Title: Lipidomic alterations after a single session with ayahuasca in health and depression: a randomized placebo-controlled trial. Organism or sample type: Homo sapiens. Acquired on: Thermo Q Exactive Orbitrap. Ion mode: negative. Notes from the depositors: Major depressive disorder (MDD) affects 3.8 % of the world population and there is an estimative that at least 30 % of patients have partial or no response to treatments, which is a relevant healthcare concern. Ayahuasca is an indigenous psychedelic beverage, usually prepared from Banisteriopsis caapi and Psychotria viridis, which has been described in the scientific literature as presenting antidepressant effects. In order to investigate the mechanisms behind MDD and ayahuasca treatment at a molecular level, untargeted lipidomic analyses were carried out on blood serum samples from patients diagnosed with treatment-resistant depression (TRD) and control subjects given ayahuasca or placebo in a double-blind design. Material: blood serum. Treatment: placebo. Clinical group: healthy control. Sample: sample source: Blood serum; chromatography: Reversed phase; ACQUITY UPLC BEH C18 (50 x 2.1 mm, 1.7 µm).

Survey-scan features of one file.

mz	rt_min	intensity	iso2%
194.9397	1.92	2.0e5	-
485.0033	1.92	1.9e5	-
633.0355	1.92	1.4e5	-
364.9505	1.92	1.4e5	-
537.0164	1.92	1.4e5	-
545.0153	1.92	1.4e5	-
582.9190	1.92	1.3e5	-
280.9785	1.92	1.3e5	-
604.9540	1.92	1.2e5	-
444.9848	1.92	9.9e4	-
474.9081	1.92	9.5e4	-
522.8981	1.92	9.5e4	-
337.2362	1.92	9.4e4	-
374.9200	1.92	8.6e4	-
440.8947	1.92	8.1e4	-
582.9726	1.92	7.9e4	-
518.8716	1.92	7.9e4	-
616.8234	1.92	7.7e4	-
146.9192	1.92	7.7e4	-
215.1651	1.92	7.1e4	-
200.9451	1.93	3.4e5	-
118.9695	1.93	2.5e5	-
198.9757	1.93	1.1e5	-
327.0004	1.93	8.7e4	-
378.0584	1.93	7.4e4	-
174.0019	1.94	1.8e5	-
183.0046	1.94	9.3e4	-
117.0557	1.94	7.7e4	-
285.2073	1.94	7.2e4	-
144.0276	1.95	2.4e5	-
256.9580	1.95	2.0e5	-
230.0280	1.95	2.0e5	-
240.9454	1.95	1.3e5	-
101.9809	1.95	8.8e4	-
314.8732	1.97	1.3e5	-
142.9097	1.97	9.9e4	-
127.0764	1.97	9.0e4	-
231.9434	1.97	7.8e4	-
231.1753	1.98	1.4e5	-
284.9905	1.98	8.4e4	-
171.0663	2.02	7.5e4	-
146.9718	2.04	1.4e5	-
247.1702	2.04	1.3e5	-
172.9654	2.05	8.2e4	-
277.2172	2.07	2.6e5	-
146.9610	2.10	1.1e5	-
172.9501	2.10	8.9e4	-
299.2014	2.12	1.0e5	-
389.0764	2.12	7.1e4	-
452.2939	2.12	7.1e4	-
628.7461	2.13	7.4e4	-
378.0585	2.13	7.2e4	-
334.9927	2.14	9.0e4	-
202.0261	2.14	7.4e4	-
309.2048	2.15	1.0e5	-
323.1895	2.15	8.1e4	-
274.9717	2.16	4.4e5	-
494.8279	2.16	1.1e5	-
169.1234	2.16	7.8e4	-
149.0607	2.18	8.6e4	-
299.1498	2.18	8.3e4	-
197.1182	2.18	8.1e4	-
161.0455	2.19	8.7e4	-
327.2329	2.21	4.0e5	-
172.9500	2.21	8.2e4	-
817.5789	2.23	8.3e4	-
111.0200	2.23	7.5e4	-
409.2359	2.24	8.7e4	-
146.9599	2.26	1.2e5	-
357.9744	2.26	8.7e4	-
285.2073	2.26	7.6e4	-
162.9398	2.29	7.1e4	-
330.9016	2.30	1.5e5	-
157.9940	2.30	1.3e5	-
331.1761	2.30	7.4e4	-
238.9940	2.31	1.3e5	-
146.9596	2.33	1.3e5	-
142.9751	2.34	8.3e4	-
173.0454	2.35	8.3e4	-
172.9501	2.36	8.6e4	-
235.9209	2.36	8.5e4	-
274.8794	2.37	8.8e4	-
293.9454	2.40	1.1e5	-
141.0114	2.41	3.0e5	-
307.1221	2.41	1.3e5	-
435.8608	2.41	1.3e5	-
304.9641	2.46	1.3e5	-
357.9745	2.46	8.0e4	-
141.0261	2.46	7.1e4	-
146.9610	2.47	1.1e5	-
367.8857	2.47	7.7e4	-
352.9486	2.49	1.4e5	-
294.9425	2.51	8.9e4	-
301.0776	2.53	7.5e4	-
275.9713	2.55	7.4e4	-
291.0075	2.55	7.3e4	-
654.8080	2.57	1.0e5	-
452.8728	2.59	8.7e4	-
141.0114	2.61	3.0e5	-
385.2358	2.61	7.1e4	-
436.8582	2.62	8.7e4	-
145.0869	2.63	8.6e4	-
412.8243	2.63	7.3e4	-
572.8052	2.65	1.8e5	-
431.3010	2.65	9.7e4	-
550.7687	2.65	8.2e4	-
350.8500	2.66	7.2e4	-
371.8681	2.67	2.5e5	-
125.9000	2.67	9.7e4	-
172.9501	2.67	8.7e4	-
172.9656	2.68	9.2e4	-
434.8611	2.70	4.5e5	-
290.8833	2.70	8.0e4	-
470.8279	2.71	8.5e4	-
125.9000	2.74	9.8e4	-
146.9598	2.77	1.3e5	-
431.3008	2.77	1.1e5	-
312.8987	2.79	3.1e5	-
141.0118	2.79	2.8e5	-
234.9288	2.81	1.2e5	-
141.0263	2.81	7.1e4	-
431.8349	2.82	8.9e4	-
131.0350	2.82	7.6e4	-
117.0194	2.82	7.6e4	-
294.8882	2.83	2.7e5	-
573.8048	2.83	7.7e4	-
172.9499	2.83	7.4e4	-
358.9462	2.84	1.0e5	-
186.1135	2.86	8.2e4	-
293.8910	2.89	4.1e5	-
508.8124	2.89	1.4e5	-
128.0046	2.89	7.3e4	-
255.1238	2.89	7.2e4	-
512.8384	2.90	1.2e5	-
352.8569	2.90	1.0e5	-
361.2359	2.92	2.2e5	-
129.0193	2.92	1.1e5	-
375.2208	2.93	1.9e5	-
172.9504	2.93	8.0e4	-
147.9701	2.93	7.4e4	-
392.9063	2.94	3.7e5	-
141.0113	2.94	2.9e5	-
157.0505	2.94	8.0e4	-
372.8650	2.95	1.7e5	-
165.0192	3.03	8.4e4	-
172.9501	3.04	8.7e4	-
172.9656	3.04	8.1e4	-
139.0070	3.04	7.4e4	-
510.8103	3.04	7.2e4	-
524.2776	3.05	8.3e4	-
311.9015	3.07	4.0e5	-
155.1077	3.07	8.7e4	-
221.0666	3.07	7.3e4	-
339.2901	3.07	7.3e4	-
430.8354	3.09	2.4e5	-
406.9361	3.10	1.3e5	-
412.8244	3.10	7.9e4	-
348.2754	3.11	1.8e5	-
140.9723	3.11	1.4e5	-
329.2486	3.11	9.7e4	-
171.0663	3.11	7.5e4	-
337.1426	3.14	2.5e5	-
229.1443	3.14	7.6e4	-
347.1714	3.15	2.6e5	-
141.0620	3.15	1.3e5	-
131.0614	3.15	7.1e4	-
339.1393	3.16	1.2e5	-
147.0131	3.18	7.5e4	-
146.9186	3.20	8.0e4	-
141.0113	3.23	2.6e5	-
385.9704	3.23	1.7e5	-
146.9598	3.23	1.5e5	-
547.8626	3.23	1.2e5	-
146.9720	3.25	1.5e5	-
500.2780	3.25	1.5e5	-
448.8461	3.25	1.4e5	-
125.9001	3.25	1.0e5	-
147.9701	3.25	7.9e4	-
217.0874	3.28	1.6e5	-
412.8949	3.29	1.8e5	-
231.0873	3.29	8.6e4	-
258.9164	3.29	7.1e4	-
457.9982	3.30	1.2e5	-
219.9990	3.30	1.1e5	-
550.8398	3.30	1.0e5	-
376.9971	3.30	7.7e4	-
261.1344	3.30	7.4e4	-
251.1481	3.31	7.5e4	-
139.0765	3.31	7.4e4	-
203.9828	3.33	2.0e5	-
468.8365	3.33	1.0e5	-
149.0094	3.33	8.5e4	-
490.8733	3.34	1.2e5	-
243.1602	3.34	8.3e4	-
396.1459	3.34	8.1e4	-
353.9290	3.34	7.7e4	-
330.8926	3.35	2.7e5	-
190.8945	3.35	1.9e5	-
117.0558	3.35	7.5e4	-
368.9027	3.35	7.3e4	-
